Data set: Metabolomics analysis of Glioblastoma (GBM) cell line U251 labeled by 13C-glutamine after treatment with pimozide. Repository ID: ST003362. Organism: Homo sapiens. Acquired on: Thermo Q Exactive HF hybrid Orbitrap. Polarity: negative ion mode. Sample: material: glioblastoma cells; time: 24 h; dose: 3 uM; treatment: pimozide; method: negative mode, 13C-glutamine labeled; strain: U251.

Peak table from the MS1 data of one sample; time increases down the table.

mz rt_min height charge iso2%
272.088 1.70 1.2e6 - -
332.072 1.70 3.8e5 - -
622.188 1.70 2.8e5 - -
667.158 1.70 2.6e5 - -
656.134 1.70 2.0e5 - -
639.153 1.70 1.9e5 - -
344.032 1.70 8.5e5 - -
262.057 1.70 4.4e5 - -
288.065 1.70 3.7e5 - -
174.023 1.70 3.0e5 - -
195.051 1.70 2.4e5 - -
405.056 1.70 2.0e5 - -
662.151 1.70 3.6e5 - -
404.052 1.71 1.3e6 - -
401.062 1.71 6.3e5 - -
349.048 1.71 5.8e5 - -
366.033 1.71 5.1e5 - -
431.052 1.71 4.1e5 - -
426.023 1.71 5.1e5 - -
684.126 1.71 1.9e5 - -
407.008 1.72 2.3e5 - -
196.037 1.72 1.8e5 - -
386.017 1.72 1.7e6 1 38
304.078 1.72 1.6e6 1 -
364.034 1.72 1.3e6 - -
391.033 1.72 1.3e6 - -
369.051 1.72 9.6e5 - -
396.045 1.72 8.6e5 1 -
426.034 1.72 5.4e5 - -
393.030 1.72 4.5e5 - -
331.070 1.72 4.2e5 - -
371.050 1.72 4.0e5 - -
235.046 1.72 8.2e5 - -
401.991 1.72 2.7e5 - -
448.015 1.72 2.3e5 - -
448.991 1.72 2.5e5 - -
445.973 1.72 2.3e5 - -
720.061 1.73 2.3e5 - -
151.044 1.73 2.6e5 - -
134.036 1.73 1.1e6 - -
150.040 1.73 4.9e5 - -
103.040 1.73 4.3e5 - -
115.004 1.74 1.2e6 1 -
222.100 1.74 6.3e5 - -
204.988 1.74 3.6e5 - -
134.943 1.74 2.2e5 - -
71.014 1.74 1.8e5 - -
309.977 1.74 5.6e5 - -
443.976 1.74 3.3e5 - -
527.970 1.74 4.7e5 - -
124.007 1.74 2.6e5 - -
210.028 1.75 3.1e5 - -
182.013 1.75 1.9e5 - -
215.033 1.76 4.9e5 - -
225.061 1.76 3.3e5 - -
208.983 1.76 1.8e5 - -
154.928 1.76 1.4e6 - -
164.957 1.76 5.1e5 - -
179.057 1.76 3.2e5 - -
204.942 1.76 1.9e5 - -
275.017 1.76 1.9e5 1 -
91.028 1.76 2.1e5 - -
149.056 1.77 2.0e5 - -
156.925 1.77 4.6e5 - -
148.980 1.78 1.0e6 - -
201.038 1.78 4.2e5 - -
248.960 1.78 2.6e5 - -
96.922 1.78 8.7e5 - -
132.946 1.78 6.4e5 - -
125.873 1.78 3.5e5 - -
110.899 1.78 2.4e5 - -
212.887 1.78 2.4e5 - -
224.999 1.78 2.1e5 - -
152.884 1.78 5.1e5 - -
193.816 1.78 3.1e5 - -
215.886 1.78 3.0e5 - -
125.001 1.78 2.1e5 - -
207.837 1.78 2.1e5 - -
180.973 1.78 5.4e5 - -
213.889 1.78 4.8e5 - -
113.989 1.78 3.9e5 - -
127.870 1.79 2.1e5 - -
150.887 1.79 5.6e5 - -
209.021 1.79 3.1e5 - -
104.954 1.79 1.6e6 - -
108.902 1.79 3.3e5 - -
268.800 1.79 2.7e5 - -
210.842 1.79 2.1e5 - -
118.931 1.79 1.9e5 - -
187.042 1.79 4.8e5 - -
170.944 1.79 2.8e5 - -
154.881 1.79 1.9e5 - -
231.999 1.80 2.5e5 - -
272.955 1.84 2.2e5 - -
263.020 1.85 2.7e5 - -
328.919 1.85 2.1e5 - -
275.977 1.85 1.8e5 - -
115.022 1.85 1.1e6 - -
252.992 1.85 1.0e6 - -
270.960 1.85 7.5e5 1 -
